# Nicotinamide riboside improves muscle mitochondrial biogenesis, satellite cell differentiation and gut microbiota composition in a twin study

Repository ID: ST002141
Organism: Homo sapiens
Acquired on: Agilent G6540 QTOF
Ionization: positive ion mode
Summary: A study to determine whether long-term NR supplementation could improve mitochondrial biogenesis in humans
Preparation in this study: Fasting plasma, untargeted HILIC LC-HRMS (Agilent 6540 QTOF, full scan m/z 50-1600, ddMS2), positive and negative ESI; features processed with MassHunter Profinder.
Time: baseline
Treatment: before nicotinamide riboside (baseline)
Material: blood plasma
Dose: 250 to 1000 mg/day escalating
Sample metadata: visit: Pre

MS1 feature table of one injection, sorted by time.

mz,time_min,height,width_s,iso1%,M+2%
340.351,8.50,4.7e2,10,-,-
614.484,8.51,7.2e2,13,-,-
556.442,8.51,6.9e2,23,-,-
276.198,8.51,5.0e2,4,-,-
312.363,8.52,9.0e2,18,-,-
226.159,8.52,5.5e2,3,-,-
272.232,8.52,5.1e2,15,-,-
212.146,8.52,4.4e2,9,-,-
276.195,8.53,8.7e2,16,-,-
565.566,8.54,4.8e2,20,-,-
468.390,8.55,7.6e2,13,-,-
218.982,8.56,7.4e2,19,-,-
239.149,8.56,5.1e2,7,-,-
227.175,8.56,4.7e2,6,-,-
211.002,8.56,4.0e2,6,-,-
364.340,8.57,6.2e2,13,-,-
208.169,8.57,5.2e2,6,-,-
229.198,8.57,4.9e2,12,-,-
111.055,8.57,4.5e2,22,-,-
419.315,8.60,4.2e2,8,-,-
266.221,8.61,5.1e2,10,-,-
143.118,8.63,6.9e2,10,-,-
239.082,8.63,4.1e2,7,-,-
675.676,8.63,3.8e2,31,-,-
384.402,8.64,8.3e2,5,-,-
199.130,8.64,6.2e2,7,-,-
109.076,8.66,1.2e3,11,-,-
276.193,8.66,7.5e2,5,-,-
123.055,8.66,4.6e2,39,-,-
227.153,8.66,4.1e2,4,-,-
322.284,8.67,5.7e2,7,-,-
378.319,8.67,3.9e2,4,-,-
284.295,8.69,7.2e2,27,-,-
165.110,8.69,5.3e2,9,-,-
137.070,8.71,4.9e2,19,-,-
336.322,8.72,7.0e2,22,-,-
429.402,8.72,4.7e2,5,-,-
145.986,8.73,6.1e2,4,-,-
199.139,8.73,4.3e2,10,-,-
225.132,8.74,8.2e2,6,-,-
483.407,8.75,6.3e2,15,-,-
226.158,8.75,5.6e2,15,-,-
244.192,8.76,8.0e2,6,-,-
208.134,8.77,7.0e2,23,-,-
679.512,8.77,4.1e2,6,-,-
413.264,8.79,5.0e2,18,-,-
312.362,8.80,6.9e2,8,-,-
272.232,8.80,4.2e2,16,-,-
243.287,8.80,4.2e2,12,-,-
129.102,8.81,6.3e2,6,-,-
308.292,8.81,4.1e2,9,-,-
380.335,8.81,4.0e2,6,-,-
133.075,8.81,3.9e2,15,-,-
336.322,8.82,6.4e2,7,-,-
271.919,8.82,5.4e2,6,-,-
358.369,8.82,5.4e2,34,-,-
165.111,8.82,4.5e2,7,-,-
209.138,8.82,4.5e2,7,-,-
384.347,8.84,9.7e2,23,-,-
157.133,8.84,5.3e2,10,-,-
177.960,8.84,4.1e2,4,-,-
227.173,8.85,8.1e2,16,-,-
145.075,8.85,5.9e2,15,-,-
166.123,8.85,4.4e2,9,-,-
244.189,8.86,7.0e2,7,-,-
227.176,8.86,7.0e2,6,-,-
229.197,8.86,4.7e2,8,-,-
114.055,8.86,3.8e2,5,-,-
439.381,8.87,4.8e2,9,-,-
658.507,8.87,4.5e2,9,-,-
226.182,8.87,4.4e2,12,-,-
322.285,8.88,4.2e2,18,-,-
675.677,8.89,4.8e2,12,-,-
156.076,8.89,4.3e2,7,-,-
336.325,8.90,5.8e2,4,-,-
157.170,8.90,4.7e2,6,-,-
437.345,8.91,8.0e2,15,-,-
195.149,8.91,4.8e2,6,-,-
257.221,8.91,4.0e2,5,-,-
496.421,8.92,9.6e2,20,-,-
428.339,8.92,5.7e2,16,-,-
300.201,8.92,4.8e2,7,-,-
165.112,8.93,4.8e2,5,-,-
428.384,8.93,4.3e2,4,-,-
211.003,8.93,4.0e2,13,-,-
369.383,8.93,4.0e2,19,-,-
251.185,8.94,4.5e2,20,-,-
229.199,8.95,6.0e2,5,-,-
556.438,8.95,3.9e2,9,-,-
103.050,8.95,3.7e2,10,-,-
137.071,8.96,5.3e2,12,-,-
195.185,8.96,4.2e2,10,-,-
600.467,8.96,3.8e2,16,-,-
208.135,8.97,5.8e2,6,-,-
540.440,8.97,4.4e2,5,-,-
150.127,8.98,4.6e2,8,-,-
437.350,9.01,6.2e2,3,-,-
112.039,9.01,5.6e2,13,-,-
239.082,9.01,4.3e2,5,-,-
556.441,9.01,4.1e2,12,-,-
208.131,9.02,4.5e2,4,-,-
483.408,9.02,4.3e2,21,-,-
584.471,9.02,4.1e2,18,-,-
244.191,9.03,8.2e2,30,-,-
380.337,9.03,5.5e2,24,-,-
261.960,9.03,5.3e2,13,-,-
271.915,9.03,5.2e2,11,-,-
272.236,9.03,5.0e2,12,-,-
398.374,9.03,3.8e2,5,-,-
243.288,9.04,4.4e2,12,-,-
325.200,9.05,4.7e2,22,-,-
316.322,9.05,4.5e2,24,-,-
540.446,9.06,5.1e2,30,-,-
239.147,9.07,4.2e2,6,-,-
112.039,9.09,5.4e2,11,-,-
428.340,9.09,4.2e2,9,-,-
162.127,9.09,4.0e2,4,-,-
336.321,9.10,6.8e2,21,-,-
123.084,9.11,7.7e2,10,-,-
565.562,9.12,3.9e2,5,-,-
111.055,9.13,6.8e2,6,-,-
358.369,9.13,6.2e2,10,-,-
377.325,9.14,4.5e2,9,-,-
322.287,9.16,6.5e2,2,-,-
218.983,9.16,6.4e2,8,-,-
413.266,9.16,4.5e2,18,-,-
210.159,9.17,4.1e2,15,-,-
136.930,9.17,3.9e2,10,-,-
166.121,9.17,3.8e2,6,-,-
340.351,9.18,7.3e2,3,-,-
212.143,9.19,6.2e2,7,-,-
195.186,9.19,5.2e2,4,-,-
235.093,9.19,4.6e2,13,-,-
235.002,9.21,6.8e2,8,-,-
279.160,9.21,4.9e2,12,-,-
165.112,9.21,4.5e2,18,-,-
435.322,9.22,9.3e2,28,-,-
203.063,9.22,4.4e2,12,-,-
675.673,9.22,4.1e2,8,-,-
428.336,9.23,5.9e2,5,-,-
136.112,9.24,9.1e2,6,-,-
556.444,9.24,5.1e2,9,-,-
239.080,9.24,4.5e2,4,-,-
419.314,9.26,5.8e2,3,-,-
129.102,9.27,4.8e2,40,-,-
393.290,9.29,5.8e2,24,-,-
168.123,9.30,8.5e2,10,-,-
496.419,9.30,5.9e2,23,-,-
193.974,9.30,5.4e2,9,-,-
614.483,9.32,5.2e2,43,-,-
364.339,9.34,5.8e2,17,-,-
162.126,9.34,4.8e2,6,-,-
227.173,9.36,4.7e2,7,-,-
251.184,9.36,4.3e2,8,-,-
123.084,9.37,6.5e2,10,-,-
103.050,9.37,4.5e2,7,-,-
165.109,9.38,5.7e2,4,-,-
152.947,9.38,4.4e2,6,-,-
527.433,9.38,4.2e2,8,-,-
133.077,9.38,4.2e2,7,-,-
271.917,9.38,4.0e2,5,-,-
237.232,9.40,8.1e2,12,-,-
235.092,9.40,3.8e2,6,-,-
279.159,9.41,6.3e2,23,-,-
239.149,9.41,5.1e2,4,-,-
369.381,9.43,4.8e2,5,-,-
143.118,9.44,4.9e2,7,-,-
225.131,9.45,6.7e2,38,-,-
165.112,9.45,5.6e2,10,-,-
226.179,9.45,4.7e2,29,-,-
584.472,9.46,4.4e2,4,-,-
125.070,9.46,4.1e2,9,-,-
556.440,9.47,4.2e2,25,-,-
112.039,9.47,4.1e2,4,-,-
312.362,9.48,8.3e2,13,-,-
496.425,9.48,5.2e2,3,-,-
289.293,9.48,4.2e2,9,-,-
419.316,9.48,4.1e2,28,-,-
111.055,9.49,5.1e2,5,-,-
679.511,9.49,4.9e2,24,-,-
350.327,9.50,5.8e2,15,-,-
123.055,9.50,5.2e2,7,-,-
136.931,9.50,4.0e2,4,-,-
424.361,9.51,6.5e2,17,-,-
181.169,9.51,4.0e2,8,-,-
322.285,9.52,4.3e2,8,-,-
336.324,9.53,8.0e2,18,-,-
227.172,9.53,6.1e2,10,-,-
193.929,9.53,4.4e2,7,-,-
271.918,9.54,3.8e2,5,-,-
90.934,9.55,3.8e2,5,-,-
273.255,9.55,3.7e2,16,-,-
276.195,9.56,7.9e2,12,-,-
157.170,9.57,4.2e2,4,-,-
540.447,9.57,4.2e2,10,-,-
310.308,9.58,6.9e2,7,-,-
177.957,9.59,3.8e2,18,-,-
172.957,9.61,6.6e2,4,-,-
235.000,9.62,8.4e2,8,-,-
145.076,9.62,4.3e2,5,-,-
